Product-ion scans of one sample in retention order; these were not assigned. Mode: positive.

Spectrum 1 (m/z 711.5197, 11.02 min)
Ion m/z,RA
114.0629,4
157.0658,4
165.0965,3
169.1102,4
177.0636,3
179.1098,3
184.0739,8
193.0374,4
194.1128,3
201.1667,3
204.0901,6
216.1334,3
231.0831,3
249.1749,4
262.2554,5
271.2489,3
277.2249,3
322.3493,4
337.2405,8
358.2982,3
376.6678,3
411.2936,3
467.8007,3
523.4901,3
530.2217,3
535.2558,3
671.3414,3
675.9591,3
682.8873,3
697.6235,3
708.3979,3
708.4634,3
708.5244,7
709.4772,14
709.5557,5
711.5195,100

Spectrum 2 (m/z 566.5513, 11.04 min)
Ion m/z,RA
79.0551,3
82.0717,3
83.0844,3
88.0707,3
91.0525,3
104.1054,5
105.1121,3
123.0454,3
145.0933,4
146.0948,3
159.0815,3
166.0714,4
193.0985,3
222.2243,3
252.2661,5
253.2435,3
253.2613,4
254.2841,4
264.2711,3
271.2836,3
279.2274,4
282.2844,18
283.2812,5
284.2861,3
300.2952,16
308.1902,3
332.2023,3
370.2224,3
425.3956,6
464.3084,3
489.3242,3
548.5326,3
550.4160,4
563.4048,3
564.4067,20
566.5573,100

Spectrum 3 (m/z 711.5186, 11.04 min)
Ion m/z,RA
97.0636,5
106.0726,5
119.0843,4
132.1043,6
134.0179,5
134.9729,4
137.0949,5
169.0045,5
184.0752,10
185.0784,4
190.0556,4
204.1170,4
204.9897,6
210.0381,4
247.0895,4
257.0950,4
284.1925,5
287.1453,5
298.7611,4
331.1533,6
337.1568,5
337.2367,18
425.2002,4
427.3396,4
495.4807,4
536.5076,4
568.5283,5
629.5494,5
642.4312,5
707.9828,8
708.4616,5
708.5368,5
709.1624,8
709.4373,7
709.5212,11
711.5144,100

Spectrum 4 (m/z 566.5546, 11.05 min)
Ion m/z,RA
109.0616,4
109.0963,4
124.0381,4
141.0772,5
145.0861,23
147.1180,4
159.1008,4
209.1158,4
217.1557,4
223.1294,4
225.0505,4
258.1393,6
265.1520,4
267.2059,4
270.2831,6
282.2795,38
293.2556,5
298.3330,5
300.2899,41
301.2987,12
310.3115,11
327.3000,5
352.2745,4
357.2785,4
366.1427,4
405.3069,4
414.2891,4
421.7518,4
423.3735,5
466.3484,4
519.3672,4
547.3978,5
564.3052,4
564.4037,33
564.4688,4
566.5555,100

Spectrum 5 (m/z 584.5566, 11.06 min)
Ion m/z,RA
93.0700,3
97.0989,3
103.0597,3
111.1211,6
119.0818,3
121.1001,2
133.1004,5
145.0292,3
161.0590,3
167.1510,2
170.1043,3
218.1267,3
241.2525,9
256.2302,2
260.1290,3
274.1964,3
282.2815,3
288.9295,3
298.2856,3
301.2801,2
326.3070,4
327.3167,3
335.2407,3
378.7340,3
383.3199,3
425.2625,2
505.7024,4
529.3370,3
538.5113,3
554.9024,2
581.2947,3
581.4854,4
582.3597,5
582.4419,5
582.8872,5
584.5609,100

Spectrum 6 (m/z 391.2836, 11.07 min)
Ion m/z,RA
106.0514,2
149.1331,8
174.9962,4
176.1205,8
202.9794,4
249.1242,5
278.1360,10
294.9977,7
296.9568,5
328.2320,5
330.8119,3
350.3400,5
371.1722,4
374.2018,5
389.1906,5
389.2426,4
389.3299,4
391.2803,100

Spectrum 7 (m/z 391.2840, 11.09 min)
Ion m/z,RA
131.0867,12
147.0817,13
155.0030,7
189.0489,12
193.1892,9
199.0005,15
214.0504,10
237.2286,7
242.0772,11
307.1280,7
347.1886,11
351.1788,5
357.1741,10
361.8959,12
369.2053,7
371.3454,8
373.3013,8
373.3311,14
374.8827,8
381.8387,12
389.1911,9
389.2654,10
391.2788,100

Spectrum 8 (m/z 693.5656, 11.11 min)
Ion m/z,RA
81.0662,3
133.0660,2
133.1060,2
135.0844,3
159.1200,3
172.1743,3
185.0911,4
227.1793,2
246.2252,2
247.8359,2
263.1397,2
264.8071,2
299.2593,4
306.9238,2
313.2697,3
353.2562,3
355.2619,4
356.2630,3
357.2805,3
360.1856,3
439.1948,3
454.2649,2
499.2775,2
548.6809,2
571.3513,3
652.1682,2
689.9056,3
690.4411,3
690.4755,3
690.5112,2
690.5690,3
691.3483,3
691.4092,4
691.4683,3
691.5300,15
693.5638,100

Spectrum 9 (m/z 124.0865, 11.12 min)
Ion m/z,RA
83.0601,3
84.9429,3
115.9630,6
116.9701,2
124.0857,100

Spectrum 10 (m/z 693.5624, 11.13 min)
Ion m/z,RA
81.0697,3
105.0642,3
111.0763,3
116.0682,3
129.0966,2
129.9615,3
160.1223,4
167.1097,2
184.0725,4
215.9307,2
217.0884,3
227.1762,3
234.1290,3
278.1967,3
282.2794,4
283.2859,3
353.2632,7
354.2481,4
355.2586,9
357.2766,2
373.2733,6
376.3163,4
385.3514,2
391.2805,2
391.3030,3
414.2800,3
476.5396,3
495.3828,3
573.9192,3
670.6586,3
690.4588,4
690.5344,6
691.4521,8
691.4913,6
691.5510,5
693.5652,100

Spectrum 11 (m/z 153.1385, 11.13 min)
Ion m/z,RA
112.0724,10
151.1773,8
153.1378,100

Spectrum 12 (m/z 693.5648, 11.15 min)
Ion m/z,RA
101.0956,2
107.0841,3
131.0845,2
133.1025,6
139.1097,2
145.1049,4
149.1354,2
159.1170,6
175.1458,2
184.0751,3
204.1844,2
210.0582,2
233.1673,3
247.1794,4
281.2468,3
283.2670,13
334.3603,3
337.2615,5
355.2616,11
356.2681,3
357.2816,9
358.2746,3
373.2757,15
374.2750,3
375.2899,3
389.2670,3
398.2162,2
449.2186,2
655.5443,2
689.5558,3
689.6488,2
690.4875,5
691.3757,4
691.4345,5
691.4932,9
693.5657,100

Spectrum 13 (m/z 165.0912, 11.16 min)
Ion m/z,RA
83.0581,4
104.9498,8
120.0809,5
124.0844,15
125.0713,7
130.9582,6
132.0346,8
137.0976,13
148.0942,11
165.0920,100

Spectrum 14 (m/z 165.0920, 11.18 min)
Ion m/z,RA
84.9548,9
110.0583,12
120.0794,4
124.0873,30
125.0340,12
125.0812,7
137.0941,8
140.9701,8
148.0826,5
148.1102,8
165.0906,100

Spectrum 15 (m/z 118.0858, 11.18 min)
Ion m/z,RA
76.9304,6
118.0862,100

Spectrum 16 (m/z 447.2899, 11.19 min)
Ion m/z,RA
75.0416,2
83.0848,4
109.1005,2
136.0833,2
144.0548,2
155.0086,2
160.0470,2
162.1377,3
164.0840,4
165.0903,6
166.0837,4
183.0424,2
184.0668,2
188.0413,4
189.0568,3
203.1114,4
205.1131,2
216.1390,2
235.0342,2
258.2315,2
266.2606,2
308.1288,2
312.2789,2
345.2909,3
386.1298,2
389.2163,3
426.3439,2
427.3157,4
427.3611,9
428.3688,19
429.3675,4
430.3360,2
444.7484,3
445.2713,10
445.3289,7
447.2914,100

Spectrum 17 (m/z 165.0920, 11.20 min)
Ion m/z,RA
84.0463,10
120.0781,18
124.0861,22
125.0877,12
137.0974,7
160.9932,10
165.0935,100

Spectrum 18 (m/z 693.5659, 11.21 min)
Ion m/z,RA
123.0808,2
140.1188,2
167.1475,3
195.1776,5
207.1340,2
213.1702,3
223.0449,2
260.2131,2
265.2550,4
266.2491,2
270.2012,3
283.2643,19
284.2681,5
288.1912,2
296.3064,2
301.2727,4
314.2623,3
330.1847,2
337.2591,5
353.2617,3
355.2659,23
356.2658,7
357.2719,4
373.2817,14
374.2798,9
391.2937,4
469.3836,2
550.5338,2
552.5033,2
571.9387,3
686.8602,2
690.4662,4
690.5303,8
691.4434,5
691.5121,8
693.5667,100

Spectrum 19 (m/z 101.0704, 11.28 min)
Ion m/z,RA
83.0499,11
89.0033,12
98.0055,21
101.0711,100

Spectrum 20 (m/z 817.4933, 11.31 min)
Ion m/z,RA
107.0837,5
125.0597,5
125.0964,10
131.0860,2
149.0962,13
153.0927,3
167.1059,26
168.1067,2
184.0733,10
185.1181,9
255.1619,3
259.1541,4
273.0256,2
273.1701,100
274.1717,11
287.1859,8
288.1830,3
351.2219,2
454.3143,2
457.2794,5
458.2766,2
527.3242,20
528.3380,3
545.3336,9
546.3455,2
553.5304,4
729.4509,4
799.4804,6
800.4756,5
813.5861,3
814.5492,3
814.6210,4
815.5570,3
815.5994,2

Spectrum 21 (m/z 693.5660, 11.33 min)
Ion m/z,RA
97.0966,3
122.1114,3
150.1252,4
153.0906,4
159.1154,4
175.1497,3
177.1663,3
184.0727,4
216.1385,3
227.1421,5
261.8811,3
265.2532,3
283.2658,12
284.2689,5
299.2525,7
310.2566,3
319.2235,4
337.2525,9
339.2188,3
343.2711,3
353.2737,4
354.9907,3
355.2656,44
356.2760,7
357.2896,5
373.2706,20
374.2796,4
375.2854,4
410.2820,3
510.4967,5
528.5099,5
690.4548,3
690.5126,5
691.4247,3
691.5113,17
693.5630,100

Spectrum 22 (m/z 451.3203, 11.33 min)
Ion m/z,RA
75.0455,3
83.0818,6
95.0825,3
97.0975,3
98.9828,13
109.0994,4
111.1147,6
126.9895,3
127.0163,9
137.0952,4
154.9850,4
155.0105,27
160.0580,4
165.0933,9
183.0430,100
183.0763,6
183.9898,4
184.0483,10
187.1122,3
200.0242,5
217.1475,4
232.1330,3
267.2645,4
280.1180,4
324.2151,3
325.3185,8
326.3189,3
377.2551,5
419.2727,5
431.3813,5
432.8025,3
433.3891,5
448.2997,9
449.2558,10
449.3109,10
451.3215,36

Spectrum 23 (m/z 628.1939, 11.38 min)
Ion m/z,RA
101.0703,4
167.0558,4
216.1457,4
223.0658,20
224.0690,10
225.0460,13
227.0301,6
281.0496,13
283.0369,7
285.0121,5
297.0820,15
299.0648,17
311.8102,4
336.2653,3
355.0704,40
356.0688,7
357.0692,7
359.0356,11
360.0235,6
371.0653,4
371.1049,100
372.0290,4
372.1055,21
373.0993,21
397.3817,8
429.0856,4
445.1197,15
446.1242,3
447.1087,5
450.3031,4
593.1654,5
625.4311,5
626.3963,4
626.4919,5
626.5498,5
628.1952,5

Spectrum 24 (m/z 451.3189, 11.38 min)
Ion m/z,RA
80.9468,4
81.0673,4
98.9836,20
110.9563,4
111.1140,3
112.8930,4
113.1291,5
123.0261,5
123.0438,11
127.0154,13
141.1207,4
154.8274,4
155.0118,69
156.0164,5
179.9884,4
183.0415,100
184.0436,14
230.1470,4
249.0102,4
249.2558,4
264.1419,4
281.0960,5
282.2731,4
286.9721,6
325.3065,4
367.2123,5
379.1714,4
389.3479,4
405.3642,5
434.3228,6
448.3055,7
449.2068,7
449.2896,11
449.3517,11
449.4124,7
451.3220,15

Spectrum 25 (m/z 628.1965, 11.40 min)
Ion m/z,RA
167.0539,9
207.0345,15
223.0634,65
224.0651,14
225.0440,33
226.0485,7
265.0191,6
267.0044,19
270.9973,6
281.0530,13
282.0461,9
283.0466,5
285.0110,33
286.0153,5
297.0837,7
299.0619,43
300.0643,8
301.0630,7
341.0170,10
355.0713,100
356.0711,18
357.0684,9
359.0320,10
361.0315,7
371.1031,86
372.1041,37
373.0999,17
389.1115,7
429.0876,7
430.0852,6
445.1230,26
446.1159,12
447.1176,9
625.3770,5
625.4767,5
626.4306,8

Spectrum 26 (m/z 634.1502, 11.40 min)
Ion m/z,RA
144.1137,6
171.0900,6
172.0726,8
174.0889,9
178.9762,6
216.1383,8
224.0663,19
225.0504,17
232.0200,6
237.1389,7
246.2715,6
268.9952,6
282.0476,10
285.0225,8
344.9842,8
352.7402,6
356.0689,14
357.0686,16
358.0649,9
371.1016,13
372.0977,8
373.1011,18
374.1039,17
376.0836,6
448.1228,10
494.5045,19
495.4966,10
630.4969,9
630.5755,8
631.3491,6
631.4421,9
631.5069,11
632.3079,8
632.4355,8
632.4757,7
634.1518,100

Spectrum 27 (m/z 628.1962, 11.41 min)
Ion m/z,RA
149.0457,5
167.0538,6
191.0015,4
207.0323,14
223.0642,39
224.0629,8
225.0463,19
226.0476,8
265.0184,5
266.9986,14
268.9884,4
281.0533,15
282.0558,5
283.0275,7
283.0483,5
285.0120,18
287.0101,3
297.0848,15
299.0612,27
300.0667,5
355.0693,57
356.0685,12
357.0591,4
358.0594,3
359.0288,9
371.1027,100
372.1006,22
373.0979,17
374.1000,5
429.0923,6
430.1006,3
445.1209,20
446.1226,12
447.1203,5
625.4108,4
628.1900,5

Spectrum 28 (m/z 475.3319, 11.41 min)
Ion m/z,RA
121.0121,2
148.0777,2
187.1012,4
188.1062,2
198.1358,3
200.1082,4
202.1174,3
215.1324,5
216.1384,6
228.1388,12
230.1622,3
242.1543,3
243.1678,7
258.1851,100
259.1901,21
473.3062,12

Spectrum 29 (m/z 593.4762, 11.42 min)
Ion m/z,RA
141.1629,2
145.0872,38
146.0908,4
165.0912,2
168.0929,2
184.0712,3
185.1156,2
189.1273,2
201.1620,2
256.2195,3
257.1886,2
267.0039,3
281.0823,8
282.2814,5
286.2164,2
300.2945,4
308.1299,2
310.3138,6
322.1521,2
328.3165,5
337.2321,7
355.0733,8
378.2008,3
406.2223,2
477.3238,3
521.6768,2
572.5061,7
573.5001,3
574.5137,3
575.3701,4
575.4200,2
590.3492,2
590.4573,11
591.3955,2
591.4546,11
593.4756,100

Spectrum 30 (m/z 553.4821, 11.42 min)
Ion m/z,RA
81.0694,8
83.0843,4
93.0671,5
96.0860,5
114.0656,4
123.1185,6
127.0775,4
137.1318,5
145.1012,4
151.1477,8
155.0130,4
161.1286,5
175.0776,7
206.0906,7
226.1440,4
242.1141,7
244.2104,5
246.1443,4
249.1584,5
272.1007,4
279.2328,8
282.9633,4
296.8033,4
311.3195,5
313.3018,5
357.2482,5
399.3268,5
504.2626,4
509.3378,5
536.4149,4
543.3788,9
551.2430,5
551.3694,8
551.4097,7
551.6199,9
553.4870,100

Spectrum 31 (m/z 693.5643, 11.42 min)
Ion m/z,RA
94.0324,2
121.0992,2
133.0977,3
184.0773,6
187.1513,4
195.1358,3
204.0957,3
207.1211,3
247.2382,2
277.2541,2
283.2662,5
299.2603,3
300.2625,5
301.0648,2
313.2861,3
317.2673,6
321.2587,2
337.2531,3
353.2653,2
355.2641,12
356.2738,5
357.2757,8
373.2751,14
374.2800,6
384.4431,2
515.2993,4
551.5182,2
658.3875,3
673.5446,3
674.5473,3
690.5070,3
690.5942,4
691.4411,4
691.5310,11
691.5963,4
693.5647,100

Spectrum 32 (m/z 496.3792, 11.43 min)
Ion m/z,RA
123.1164,2
135.1135,2
171.1088,1
186.1295,2
188.1037,2
195.9047,1
198.0924,2
201.1123,1
202.1236,3
211.0997,3
217.1474,3
229.1436,2
230.1538,2
254.1551,1
279.2333,4
294.2107,1
300.2338,3
324.2387,3
326.2509,4
354.2083,2
368.1430,1
372.2573,2
382.2367,1
396.2470,2
397.4142,2
398.2627,3
410.2512,1
411.2836,2
436.3257,2
452.3195,2
480.3493,10
481.3547,2
493.2981,1
494.3645,2
494.3935,2
496.3810,100

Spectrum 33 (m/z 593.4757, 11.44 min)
Ion m/z,RA
119.0844,2
131.0811,2
145.0858,18
155.0093,2
182.1046,1
189.1638,2
211.0433,1
229.1147,2
243.1899,2
257.2140,2
264.2643,2
281.0804,5
287.2153,2
290.0634,2
291.2654,2
295.2236,2
297.2952,2
300.2932,3
301.1478,2
310.3049,2
321.2426,6
328.2980,1
328.3229,4
337.2331,2
338.2347,3
355.0759,3
572.4998,3
573.4911,2
573.5413,2
590.0796,2
590.3092,2
590.4540,8
591.2621,2
591.4167,4
591.4629,6
593.4771,100

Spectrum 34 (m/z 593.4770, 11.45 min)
Ion m/z,RA
81.0677,1
95.0829,1
145.0862,11
147.0934,1
155.0105,4
162.9016,2
193.0262,2
225.0500,1
227.1320,1
235.1061,1
253.2773,1
257.2105,4
281.0826,4
285.0164,1
298.3186,1
300.2957,1
308.1305,2
308.2592,2
310.3103,2
321.2369,2
328.3171,2
329.3359,1
350.1718,1
364.1864,1
435.6833,1
451.4043,2
572.4879,1
575.2166,1
575.3298,1
575.3712,3
590.3516,3
590.4500,6
591.3306,1
591.3674,1
591.4208,4
593.4757,100

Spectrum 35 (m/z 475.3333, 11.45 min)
Ion m/z,RA
202.1191,2
215.1350,5
216.1352,4
228.1394,5
230.1622,2
242.1518,3
243.1600,7
258.1864,100
259.1886,17
473.3005,13

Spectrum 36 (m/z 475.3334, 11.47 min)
Ion m/z,RA
182.0898,2
183.0411,3
183.0854,2
188.1184,2
201.1158,3
214.1252,4
215.1320,5
228.1088,2
228.1410,8
230.1644,4
242.1538,4
243.1674,11
258.1870,100
259.1911,15
331.0186,2
347.3037,2
365.1657,2
459.3086,6
473.3031,22
473.3494,3

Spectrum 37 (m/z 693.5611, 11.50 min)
Ion m/z,RA
101.0597,3
133.1000,3
147.1191,7
159.1183,5
161.1321,4
199.1564,3
207.1331,3
227.1533,3
227.1840,3
245.1595,6
254.1991,3
255.2116,3
261.1892,4
265.2641,3
299.2635,5
310.3087,3
337.2579,3
338.2603,3
353.2672,4
354.2578,4
355.2645,77
356.2713,16
357.2758,4
373.2205,3
373.2799,9
391.2881,3
637.5217,17
638.5216,7
655.5381,6
663.4536,3
690.4298,4
690.4789,3
690.5229,3
691.4638,6
691.5212,9
693.5643,100

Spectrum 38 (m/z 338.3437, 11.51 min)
Ion m/z,RA
81.0680,8
86.0571,7
97.1007,20
107.0864,8
125.0347,9
135.1182,19
142.1265,6
143.9654,8
149.1348,15
153.1244,8
158.9919,7
160.0871,7
181.0470,6
189.1074,9
205.1945,10
211.2066,7
212.2002,14
219.2056,6
230.9846,10
240.2309,7
241.0231,6
257.9638,9
270.8956,6
276.1255,8
303.3040,5
316.7124,8
321.3189,18
336.2354,6
336.3267,11
338.3448,100

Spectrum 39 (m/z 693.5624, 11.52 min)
Ion m/z,RA
119.0874,2
145.0986,2
145.9515,2
161.1345,4
184.0821,2
199.1498,4
213.1724,5
222.1351,2
225.1712,3
245.1581,2
247.1661,4
283.2653,7
299.2586,2
337.2560,5
338.2520,5
353.2689,4
355.2217,4
355.2637,61
356.2699,27
357.2419,2
369.8366,2
373.2698,7
374.2812,3
495.2804,2
551.5331,2
601.5190,2
637.5237,11
638.4703,2
638.5162,5
639.5244,2
655.5291,5
656.5352,4
690.5196,4
691.4606,4
691.5358,9
693.5639,100

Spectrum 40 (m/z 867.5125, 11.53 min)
Ion m/z,RA
149.0950,1
151.0133,1
157.1022,2
184.0725,2
191.0870,1
211.1675,1
282.2461,2
295.1518,8
309.1696,6
357.2596,2
383.1739,2
393.1043,2
422.2264,2
424.1891,1
479.2538,4
480.2707,3
493.2852,3
494.2799,2
563.5236,1
574.2925,1
581.3251,5
582.3292,2
585.2886,2
595.3555,2
612.3693,2
663.3766,1
749.4517,1
765.4377,5
838.4682,2
859.6199,1
864.4922,4
864.5487,1
864.6080,2
865.4762,2
865.5939,4
867.5121,100

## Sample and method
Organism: Mus musculus
Mass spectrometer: maXis
Preparation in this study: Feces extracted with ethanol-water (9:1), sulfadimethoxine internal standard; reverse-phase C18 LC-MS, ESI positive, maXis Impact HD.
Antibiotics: none
Health: no IgA
Treatment: normal chow diet
Genotype: Iga knockout
Extract: ethanol-water (9:1)
Time: 6 months
Strain: C57Bl/6
Method: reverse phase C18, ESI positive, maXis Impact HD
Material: feces
Title: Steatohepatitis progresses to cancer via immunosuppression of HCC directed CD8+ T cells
